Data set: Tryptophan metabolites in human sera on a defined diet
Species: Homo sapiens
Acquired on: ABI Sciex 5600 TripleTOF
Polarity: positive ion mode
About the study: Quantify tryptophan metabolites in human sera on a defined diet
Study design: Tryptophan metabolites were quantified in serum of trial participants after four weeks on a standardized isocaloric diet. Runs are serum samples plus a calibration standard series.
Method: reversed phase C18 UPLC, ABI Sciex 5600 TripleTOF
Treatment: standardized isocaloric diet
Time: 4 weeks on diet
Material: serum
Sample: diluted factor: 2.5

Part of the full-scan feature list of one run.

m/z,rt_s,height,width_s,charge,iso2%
143.096,161,1.0e2,25,-,-
201.095,161,9.9e1,18,-,-
291.986,161,9.6e1,44,-,-
201.144,161,8.9e1,18,-,-
108.090,161,8.7e1,32,-,-
215.151,161,8.2e1,18,-,-
85.107,161,7.7e1,28,-,-
143.951,161,7.5e1,16,-,-
99.959,161,7.0e1,18,-,-
212.996,161,6.1e1,18,-,-
111.018,161,5.9e1,28,-,-
262.067,163,5.7e2,18,-,-
186.975,163,4.3e2,30,-,-
275.919,163,1.1e2,18,-,-
100.941,163,8.4e1,48,-,-
170.134,163,5.3e1,18,-,-
131.129,163,4.6e1,60,-,-
100.084,166,8.0e2,9,-,-
218.011,166,5.5e2,14,-,-
371.146,166,5.0e2,28,-,-
115.974,166,4.2e2,28,-,-
175.995,166,3.8e2,16,-,-
190.953,166,3.6e2,32,-,-
139.088,166,3.5e2,14,-,-
391.332,166,3.5e2,37,-,-
219.198,166,3.5e2,14,-,-
140.106,166,3.3e2,30,-,-
157.981,166,2.9e2,23,-,-
335.166,166,2.7e2,16,-,-
220.136,166,2.7e2,34,-,-
383.341,166,2.3e2,16,-,-
107.959,166,2.3e2,28,-,-
172.000,166,2.1e2,18,-,-
171.017,166,1.9e2,14,-,-
231.200,166,1.8e2,16,-,-
224.093,166,1.8e2,14,-,-
161.112,166,1.8e2,16,-,-
87.951,166,1.7e2,21,-,-
172.113,166,1.7e2,11,-,-
167.122,166,1.7e2,11,-,-
155.097,166,1.6e2,34,-,-
182.099,166,1.6e2,18,-,-
271.295,166,1.6e2,11,-,-
369.396,166,1.5e2,14,-,-
369.360,166,1.5e2,18,-,-
113.117,166,1.3e2,30,-,-
152.083,166,1.2e2,21,-,-
158.019,166,1.2e2,32,-,-
135.056,166,1.2e2,23,-,-
111.090,166,1.1e2,32,-,-
165.108,166,1.1e2,16,-,-
111.971,166,1.1e2,32,-,-
122.071,166,1.1e2,11,-,-
137.144,166,1.0e2,21,-,-
111.126,166,1.0e2,25,-,-
142.099,166,1.0e2,18,-,-
224.002,166,9.3e1,32,-,-
262.887,166,8.8e1,21,-,-
217.884,166,8.8e1,30,-,-
174.130,166,7.8e1,21,-,-
139.977,166,7.6e1,34,-,-
155.018,166,7.4e1,16,-,-
181.070,166,6.6e1,16,-,-
128.003,166,6.2e1,11,-,-
133.115,166,5.7e1,21,-,-
144.115,170,3.8e2,9,-,-
143.047,170,2.1e2,32,-,-
116.081,170,1.9e2,9,-,-
95.057,170,1.6e2,44,-,-
122.092,170,7.8e1,25,-,-
204.030,173,6.7e2,9,-,-
127.085,173,2.5e2,16,-,-
161.027,173,1.6e2,16,-,-
239.115,173,6.7e1,21,-,-
100.120,175,2.2e2,12,-,-
160.110,184,7.5e2,14,-,-
91.061,184,5.8e2,14,-,-
113.069,184,3.3e2,11,-,-
130.171,184,1.9e2,14,-,-
127.064,184,9.6e1,14,-,-
178.107,184,8.0e1,11,-,-
193.142,184,5.9e1,11,-,-
71.054,184,4.4e1,34,-,-
217.128,186,8.6e2,14,1,-
195.143,186,2.8e2,28,-,-
211.166,186,9.1e1,14,-,-
351.344,189,7.7e1,14,-,-
139.015,189,6.5e1,21,-,-
166.102,191,2.1e2,16,-,-
120.091,191,1.7e2,12,-,-
171.097,191,1.7e2,16,-,-
180.083,191,9.7e1,18,-,-
268.996,191,9.4e1,25,-,-
224.093,191,7.1e1,18,-,-
154.101,191,6.8e1,7,-,-
111.126,191,5.8e1,30,-,-
123.129,191,5.5e1,18,-,-
174.093,191,5.2e1,12,-,-
134.084,191,5.2e1,21,-,-
207.158,191,3.9e1,25,-,-
225.097,193,8.8e2,14,1,-
149.073,193,3.6e2,23,-,-
121.075,193,2.6e2,14,-,-
274.044,193,2.1e2,21,-,-
302.042,193,1.7e2,18,-,-
107.058,193,1.2e2,21,-,-
313.182,193,9.7e1,28,-,-
79.059,193,6.1e1,34,-,-
77.044,193,3.2e1,25,-,-
155.085,196,3.9e2,14,-,-
159.060,196,8.7e1,25,-,-
167.087,198,3.6e2,21,1,-
137.074,198,3.0e2,9,-,-
70.070,198,4.1e1,46,-,-
341.135,200,3.2e2,21,-,-
371.145,200,3.0e2,32,-,-
126.977,200,2.8e2,30,-,-
275.921,200,2.7e2,30,-,-
367.345,200,2.7e2,14,-,-
145.063,200,2.5e2,18,-,-
225.283,200,2.3e2,18,-,-
202.974,200,2.1e2,14,-,-
270.922,200,2.1e2,25,-,-
381.327,200,1.8e2,23,-,-
97.073,200,1.4e2,7,-,-
372.147,200,1.3e2,11,-,-
113.116,200,1.3e2,14,-,-
164.088,200,1.2e2,18,-,-
128.117,200,1.1e2,14,-,-
100.120,200,1.1e2,37,-,-
150.142,200,9.2e1,14,-,-
80.030,200,8.6e1,23,-,-
211.131,200,8.6e1,37,-,-
124.050,200,8.4e1,44,-,-
124.097,200,7.2e1,32,-,-
103.966,200,7.1e1,32,-,-
258.127,200,6.9e1,18,-,-
373.147,200,6.2e1,21,-,-
190.128,200,5.9e1,16,-,-
187.977,200,5.9e1,62,-,-
139.088,203,4.8e2,14,-,-
157.099,203,4.2e2,9,-,-
371.356,203,1.4e2,25,-,-
111.090,203,1.2e2,16,-,-
93.077,203,9.2e1,25,-,-
68.998,203,4.9e1,44,-,-
203.112,205,3.5e2,14,-,-
181.104,205,1.8e2,9,-,-
152.085,205,1.7e2,14,-,-
193.941,205,1.4e2,28,-,-
184.152,205,1.3e2,14,-,-
168.119,205,1.1e2,32,-,-
83.055,205,9.9e1,37,-,-
153.068,205,9.8e1,9,-,-
221.177,205,9.4e1,32,-,-
155.098,205,8.9e1,7,-,-
115.096,205,8.5e1,14,-,-
135.092,205,6.0e1,23,-,-
74.942,205,4.1e1,25,-,-
158.133,207,5.3e2,9,-,-
210.946,207,4.5e2,25,-,-
101.068,207,2.2e2,18,-,-
170.099,207,2.0e2,14,-,-
136.934,207,1.8e2,28,-,-
258.916,207,7.1e1,28,-,-
163.127,207,4.5e1,32,-,-
136.074,209,6.2e2,14,-,-
118.096,209,4.6e2,69,-,-
123.092,209,3.7e2,12,-,-
177.966,209,2.9e2,23,-,-
126.067,209,2.5e2,11,-,-
180.118,209,2.3e2,14,-,-
465.501,209,2.3e2,7,-,-
97.964,209,2.2e2,14,-,-
196.084,209,1.9e2,14,-,-
161.114,209,1.7e2,18,-,-
199.122,209,1.7e2,9,-,-
110.970,209,1.7e2,16,-,-
288.933,209,1.5e2,11,-,-
239.263,209,1.5e2,23,-,-
183.127,209,1.4e2,18,-,-
158.018,209,1.3e2,25,-,-
135.056,209,1.3e2,21,-,-
279.193,209,1.3e2,14,-,-
238.968,209,1.2e2,30,-,-
232.932,209,1.1e2,9,-,-
98.068,209,1.0e2,16,-,-
171.166,209,9.8e1,14,-,-
151.091,209,8.3e1,16,-,-
115.085,212,1.5e2,14,-,-
143.095,212,8.1e1,12,-,-
165.108,212,7.6e1,18,-,-
148.948,212,6.3e1,44,-,-
125.975,212,6.2e1,14,-,-
125.997,212,4.2e1,16,-,-
73.950,216,1.5e2,60,-,-
116.116,216,4.3e1,23,-,-
184.981,216,4.3e1,18,-,-
358.246,219,1.9e2,16,-,-
164.088,219,1.5e2,9,-,-
